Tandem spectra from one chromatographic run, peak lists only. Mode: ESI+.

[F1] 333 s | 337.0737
'337.0699','999'
'331.2286','257'
'308.8986','207'
'186.0572','197'
'332.2131','190'
'256.1490','175'
'228.1124','170'
'226.1004','158'
'320.0475','109'
'189.9502','81'
'283.9979','27'

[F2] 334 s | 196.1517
'196.1517','999'
'173.1351','279'
'137.9666','238'
'115.9581','211'
'175.1422','199'
'174.1377','143'
'149.9589','111'
'155.0652','57'

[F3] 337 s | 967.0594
'922.0103','999'
'923.0328','443'
'341.9362','173'
'432.9309','169'
'276.9303','154'
'678.9752','140'
'448.2177','133'
'789.9823','120'
'636.9578','118'
'839.0854','118'
'349.1915','106'
'569.8762','101'
'566.9357','92'
'926.9072','91'
'932.9789','89'
'556.0632','86'
'557.9531','86'
'724.8263','84'

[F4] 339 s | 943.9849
'943.9745','999'
'228.1172','310'
'488.2170','219'
'461.7747','207'
'274.0948','204'
'788.8925','204'
'508.8423','198'
'256.1210','171'
'661.3990','171'
'806.8082','168'
'597.0315','165'
'365.0635','160'
'630.2913','157'
'860.2036','157'
'903.8078','154'
'372.1441','151'
'615.1677','145'
'667.0159','142'

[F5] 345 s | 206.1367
'170.1153','999'
'102.0555','807'
'129.0308','746'
'176.0008','738'
'188.1291','607'
'164.9552','484'

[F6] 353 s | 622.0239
'622.0287','999'
'229.9240','206'
'558.0153','205'
'269.9364','171'
'457.8415','150'
'540.0140','150'
'373.9640','145'
'561.2543','139'
'248.9115','133'
'391.9923','125'
'231.9599','116'
'370.8268','110'
'393.9772','110'
'477.0493','110'
'333.9446','108'
'475.9892','107'
'273.1446','105'
'457.9821','105'

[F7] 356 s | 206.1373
'206.1413','999'
'188.1271','137'
'86.0499','118'
'102.0540','97'
'170.1170','92'
'76.0757','52'
'95.0482','37'

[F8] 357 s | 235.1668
'235.1685','999'
'216.1514','261'
'193.1220','256'
'80.9518','220'
'216.1265','153'
'167.0867','138'

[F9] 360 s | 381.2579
'381.2614','999'
'338.2293','142'
'198.8563','137'
'288.0682','137'
'256.8713','119'
'80.9453','99'
'178.0593','99'
'221.0129','42'

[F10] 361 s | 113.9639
'114.0894','999'
'113.9650','601'
'113.0723','466'

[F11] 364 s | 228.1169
'119.9772','999'
'142.9897','618'

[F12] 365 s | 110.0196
'96.0123','999'
'77.9968','755'
'110.0212','755'
'77.0002','724'

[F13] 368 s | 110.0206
'110.0186','999'
'99.0135','847'
'77.9984','492'
'96.0097','396'
'87.0016','127'
'90.0230','107'
'90.0098','86'

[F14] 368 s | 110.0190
'98.5131','999'
'110.0198','315'
'87.0040','199'
'90.5254','157'
'108.5168','123'
'99.5111','47'

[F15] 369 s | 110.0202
'110.0210','999'
'79.0196','531'
'94.0287','440'
'81.9341','81'

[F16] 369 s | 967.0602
'922.0090','999'
'923.0166','334'
'566.9896','177'
'753.0173','165'
'519.7840','142'
'309.1871','140'
'965.1515','136'
'898.1804','134'
'329.1837','130'
'607.0420','118'
'789.9933','106'
'924.0192','106'
'657.9654','102'
'901.8887','96'
'756.7945','92'
'922.0855','90'
'963.9660','88'
'321.9240','83'

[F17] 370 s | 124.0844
'124.0881','999'
'100.0335','108'

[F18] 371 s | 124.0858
'124.0869','999'
'113.9627','42'

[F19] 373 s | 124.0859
'124.0873','999'
'113.9638','295'
'108.0426','108'
'104.0284','41'

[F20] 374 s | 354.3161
'331.3015','999'
'354.3199','531'
'332.3048','333'
'228.1266','172'
'313.2946','172'
'115.0797','157'
'289.8758','150'
'245.0901','144'
'218.9640','140'
'289.1790','135'
'317.9788','127'
'129.0775','123'
'97.1033','122'
'95.0165','117'
'332.1488','98'
'330.1475','96'
'318.3408','93'
'311.1079','79'

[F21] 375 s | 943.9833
'943.9932','999'
'720.5513','102'
'136.0766','101'
'310.7647','101'
'773.6042','98'
'196.8582','97'
'671.1370','88'
'940.0174','88'
'752.4033','85'
'850.0602','85'
'433.2447','84'
'652.7915','81'
'677.2414','80'
'461.9605','77'
'831.5859','73'
'521.0609','72'
'607.9268','72'
'671.8250','70'

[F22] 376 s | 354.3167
'354.3211','999'
'331.3010','878'
'313.2918','578'
'313.9860','380'
'228.1173','340'
'279.1576','271'
'331.2662','267'
'99.0649','249'
'228.1060','241'
'295.2852','230'
'315.0478','201'
'206.0484','190'
'332.3172','179'
'82.9415','172'
'248.9852','165'
'332.3035','128'
'95.0130','48'

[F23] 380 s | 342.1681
'301.1452','999'
'302.1329','149'
'226.1030','144'
'340.2925','103'
'340.0310','100'
'278.0339','94'
'260.0750','93'
'311.0281','46'

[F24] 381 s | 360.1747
'301.1420','999'
'308.8981','132'
'315.1822','130'
'222.0512','117'
'258.1571','110'
'332.0231','106'
'125.0336','95'
'174.8861','92'
'301.2125','88'
'320.1103','84'
'316.8884','68'
'83.0598','49'

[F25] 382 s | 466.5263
'304.9978','999'
'233.1021','854'
'250.9519','843'
'446.2995','799'
'451.8779','766'
'443.9584','755'
'179.0682','644'
'340.8494','599'
'355.0848','511'
'428.0571','455'
'192.8387','411'
'458.2133','133'

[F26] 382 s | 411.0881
'411.0883','999'
'312.7640','85'
'352.1216','81'
'190.9850','78'
'194.8634','68'
'409.1940','66'
'97.0375','59'
'368.0357','59'
'368.0079','32'
'341.2355','17'

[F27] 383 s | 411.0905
'411.0954','999'
'229.1124','162'
'368.9983','124'
'334.7383','106'
'372.1707','96'
'336.2176','73'
'343.1718','73'
'301.1585','72'
'262.1003','70'
'174.9028','63'
'316.7303','63'
'279.0408','61'
'228.1194','57'

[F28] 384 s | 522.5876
'522.5943','999'
'504.3710','91'
'498.8426','77'
'520.5944','75'
'290.2078','74'
'338.0190','73'
'270.3109','71'
'465.2558','65'
'239.0683','62'
'464.8770','59'
'381.3268','56'
'480.7477','56'
'477.8312','55'
'450.9727','52'
'332.3789','23'

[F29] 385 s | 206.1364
'188.1295','999'
'174.9767','310'
'189.1341','283'
'170.1199','271'
'191.0018','244'
'189.1174','147'

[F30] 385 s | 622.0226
'622.0241','999'
'540.0144','218'
'331.9569','182'
'274.9318','164'
'330.0239','139'
'245.9972','134'
'236.8510','124'
'329.9725','124'
'552.8498','118'
'227.9221','116'
'249.9992','109'
'558.7397','109'
'457.9859','105'
'618.9790','105'
'336.9426','99'
'309.8416','97'
'356.9527','94'
'308.7769','91'

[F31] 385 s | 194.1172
'194.1188','999'
'172.9806','199'
'177.0888','170'
'168.9513','99'

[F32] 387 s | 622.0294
'622.0230','999'
'540.0023','203'
'368.2361','142'
'208.9620','140'
'494.0048','137'
'186.9626','135'
'217.9809','135'
'351.9591','116'
'558.0187','113'
'311.9456','110'
'517.9998','110'
'143.0480','107'
'228.1181','107'
'338.0583','105'
'477.9868','104'
'478.9785','102'
'510.9257','99'
'454.0617','98'

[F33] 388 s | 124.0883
'124.0866','999'
'79.0553','231'

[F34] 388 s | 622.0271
'622.0270','999'
'269.9602','157'
'226.0024','139'
'267.9432','133'
'311.9555','121'
'413.9709','103'
'393.9785','101'
'580.7104','98'
'283.2640','97'
'560.0680','95'
'331.0032','94'
'436.0036','94'
'455.9852','94'
'248.9157','91'
'477.9846','89'
'463.8949','87'
'287.9608','86'
'558.0233','86'

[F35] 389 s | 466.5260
'311.7713','999'
'361.0990','929'
'464.3095','839'
'201.1308','709'
'433.7475','549'
'464.3437','539'
'299.3446','519'
'464.8023','500'
'422.9442','469'
'456.3027','140'

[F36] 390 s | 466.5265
'270.3162','999'
'301.9496','821'
'80.9468','788'
'463.2991','788'
'449.7854','777'
'229.1216','688'
'464.3130','566'
'250.8793','466'
'209.0839','255'

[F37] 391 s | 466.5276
'298.3545','999'
'414.8174','689'
'464.3171','619'
'413.8300','612'
'368.1162','573'
'464.2715','557'
'419.7555','503'
'199.0927','426'
'463.3018','380'
'206.8169','356'
'351.9881','310'
'357.2096','287'
'164.9270','116'

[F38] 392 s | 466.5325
'466.5386','999'
'189.0422','146'
'271.3154','143'
'464.2995','140'
'385.3339','111'
'336.9191','110'
'323.7315','107'
'298.3466','104'
'275.1533','100'
'376.7411','82'
'425.2155','82'
'295.0196','78'
'464.7023','52'
'214.2472','50'

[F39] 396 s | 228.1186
'135.9643','999'
'169.0478','875'

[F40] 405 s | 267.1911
'267.1885','999'
'137.1352','282'
'196.8922','106'

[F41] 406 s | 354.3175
'354.3201','999'
'331.3027','735'
'113.0783','332'
'228.1213','197'
'313.2942','163'
'135.1007','117'
'332.3014','117'
'147.0913','100'
'189.9509','99'
'130.0845','93'
'82.9474','88'
'297.0348','88'
'252.2757','82'
'181.2018','79'
'229.0653','78'
'108.0620','76'
'285.2471','72'
'313.9410','72'

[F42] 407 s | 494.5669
'494.5597','999'
'99.9885','275'
'232.9523','236'
'180.9482','233'
'451.4085','199'
'229.1211','197'
'415.2461','190'
'327.1209','170'
'107.9661','165'
'414.0566','163'
'367.2938','156'
'400.1491','146'
'299.3493','136'
'279.8089','117'
'414.7430','117'
'328.8026','73'
'219.2408','63'

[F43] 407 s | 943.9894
'943.9854','999'
'489.0733','313'
'308.7843','310'
'836.0401','260'
'239.0827','236'
'555.7238','169'
'230.1058','141'
'898.8792','77'

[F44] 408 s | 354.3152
'331.3048','999'
'354.3181','653'
'332.3076','264'
'313.2937','257'
'228.1188','166'
'131.0922','114'
'182.1429','103'
'235.2413','100'
'164.1329','95'
'77.0054','94'
'153.1636','88'
'275.2365','86'
'285.1810','83'
'352.3634','83'
'102.0463','79'
'141.0709','77'
'153.0934','76'
'236.2465','76'

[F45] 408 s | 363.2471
'275.8651','999'
'210.8067','888'
'190.9672','805'
'273.1980','777'
'301.1536','721'
'215.0839','638'
'277.0282','638'
'242.8060','583'

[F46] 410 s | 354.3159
'354.3196','999'
'331.3033','491'
'228.1241','247'
'313.2906','235'
'332.3042','231'
'87.0568','100'
'97.0464','90'
'75.0271','90'
'349.3038','82'
'303.2670','75'
'95.0176','65'
'211.1418','63'
'138.9095','59'
'329.9899','56'
'267.2540','46'
'234.0461','42'
'314.2973','42'
'319.0261','42'

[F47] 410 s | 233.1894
'233.1894','999'
'231.0487','110'
'149.9374','98'
'194.9109','95'

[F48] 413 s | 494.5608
'494.5633','999'
'439.9360','113'
'417.1851','106'
'228.1118','94'
'305.9764','91'
'269.3049','78'
'284.9931','60'
'479.2209','54'
'447.2064','53'
'301.9962','25'

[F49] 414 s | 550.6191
'550.6265','999'
'528.9956','172'
'276.8711','151'
'150.9730','139'
'528.4827','136'
'506.9790','116'
'528.2748','111'
'364.1679','103'
'490.7072','100'
'501.9880','93'
'299.3463','75'
'520.8882','74'
'297.2445','72'
'519.4818','72'
'324.8964','70'
'511.9814','70'
'347.1910','68'
'228.1113','56'

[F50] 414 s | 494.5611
'494.5657','999'
'254.0348','149'
'405.2713','133'
'198.9465','106'
'407.8787','106'
'270.3059','102'
'305.1896','85'
'436.8489','64'

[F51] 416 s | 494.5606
'494.5615','999'
'206.1421','116'
'270.3111','109'
'390.7457','90'
'228.2119','87'
'224.0105','82'
'321.8368','75'
'408.9921','74'
'455.9918','61'
'450.7605','55'
'271.3112','54'
'262.0838','20'
'459.1286','18'

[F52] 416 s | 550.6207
'550.6242','999'
'298.3428','184'
'228.1202','151'
'525.9930','111'
'334.8422','104'
'232.8989','98'
'114.0930','93'
'536.9793','81'
'547.2506','42'
'533.6677','41'
'379.6889','34'

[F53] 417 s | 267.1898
'226.1601','999'
'82.9295','987'
'250.2255','650'
'210.9917','534'
'225.1497','511'
'207.1241','360'

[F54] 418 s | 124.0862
'124.0857','999'
'115.9659','199'

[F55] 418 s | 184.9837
'161.9705','999'
'160.9701','528'
'140.9961','433'
'126.9634','414'
'117.9792','376'
'143.9604','347'
'137.9735','309'
'82.9447','262'
'105.9288','176'
'118.0217','162'
'184.9802','109'
'95.1028','52'

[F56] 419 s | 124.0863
'124.0879','999'

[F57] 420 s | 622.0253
'475.9964','999'
'413.9726','849'
'539.9944','744'
'283.2608','711'
'250.9225','705'
'455.9846','679'
'334.9995','666'
'568.9683','581'
'379.9933','555'
'249.9689','509'
'183.0619','503'
'247.9424','496'
'413.7955','496'
'254.9435','483'
'208.9733','431'
'478.9816','398'
'229.1159','379'
'587.2564','379'

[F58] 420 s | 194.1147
'194.1179','999'
'175.0361','29'

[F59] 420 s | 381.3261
'206.8234','999'
'220.2211','912'
'339.2018','869'
'363.3219','803'
'291.8681','716'
'357.8669','576'
'379.3675','576'
'323.1996','565'
'212.9254','510'
'194.9997','489'

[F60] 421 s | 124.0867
'124.0862','999'
'116.9761','95'

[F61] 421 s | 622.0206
'622.0280','999'
'228.9144','179'
'540.0054','149'
'477.9868','112'
'533.7775','106'
'457.9742','105'
'189.0150','103'
'353.9569','99'
'229.9622','96'
'329.9619','92'
'456.9793','92'
'581.9408','90'
'204.9849','80'
'555.9825','80'
'393.9637','75'
'476.9894','75'
'558.0224','70'
'408.8050','52'

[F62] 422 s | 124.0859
'124.0862','999'
'115.9653','80'

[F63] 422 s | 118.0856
'118.0876','999'
'118.0462','115'
'117.9591','52'

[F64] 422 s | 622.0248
'622.0275','999'
'245.9429','238'
'575.6514','221'
'142.0876','216'
'477.9904','211'
'415.6752','196'
'602.9571','194'
'502.8665','192'
'398.9946','182'
'426.6736','179'
'553.2178','162'
'140.0710','158'
'269.9424','145'
'228.1258','143'
'262.9371','138'
'560.6965','138'
'619.4457','126'
'527.1766','124'

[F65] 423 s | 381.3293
'381.3260','999'
'80.9463','413'
'250.8926','289'
'189.0047','245'
'359.2249','223'
'361.0005','223'
'345.1657','201'
'366.3453','201'
'375.1165','198'
'379.2709','194'

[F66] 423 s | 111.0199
'77.9948','999'
'88.0052','990'
'100.0123','848'
'101.0079','679'
'92.1292','669'
'108.9568','113'

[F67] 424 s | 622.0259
'622.0278','999'
'540.0042','185'
'287.9502','85'
'248.8072','82'
'363.1338','82'
'478.0051','82'
'205.0369','74'
'522.9734','69'
'228.1220','64'
'382.9597','60'
'242.9310','59'
'553.5866','59'
'391.9796','52'
'520.0046','52'
'548.9378','51'
'331.9665','50'
'245.9361','48'
'619.4394','46'

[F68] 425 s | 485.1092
'485.1089','999'
'280.1711','80'
'302.0691','63'
'357.1885','61'
'466.6543','60'
'305.2427','59'
'465.0262','52'
'465.3842','47'
'226.0643','35'
'482.2547','34'
'228.1126','25'

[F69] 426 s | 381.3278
'341.3247','999'
'129.0295','950'
'296.9695','823'
'379.3380','764'
'363.3147','597'
'326.7300','558'
'316.7796','539'
'320.1086','529'
'358.9657','147'

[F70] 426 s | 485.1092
'485.1151','999'
'80.9522','101'
'243.1341','95'
'226.1058','92'
'286.0237','92'
'448.2311','87'
'228.1192','78'
'299.0697','76'
'217.8506','70'
'478.6653','32'
'375.1151','23'
'367.7809','15'

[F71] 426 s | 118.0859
'118.0869','999'
'98.5115','129'

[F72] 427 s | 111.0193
'87.0059','999'
'111.0222','781'
'89.0024','655'
'108.9604','453'

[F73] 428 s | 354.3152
'354.3167','999'
'331.3022','747'
'332.3046','247'
'228.1230','131'
'338.3431','128'
'313.2873','126'
'314.2930','126'
'147.0847','100'
'123.1149','79'
'135.0860','79'
'278.0486','75'
'150.9998','74'
'130.0759','67'
'333.3130','67'
'118.0812','66'
'351.3213','63'
'269.2793','62'
'294.2653','62'

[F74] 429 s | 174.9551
'151.9414','999'
'91.9037','368'
'133.9310','354'

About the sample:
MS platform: maXis
Run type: blank
Project: skin swabs
MassIVE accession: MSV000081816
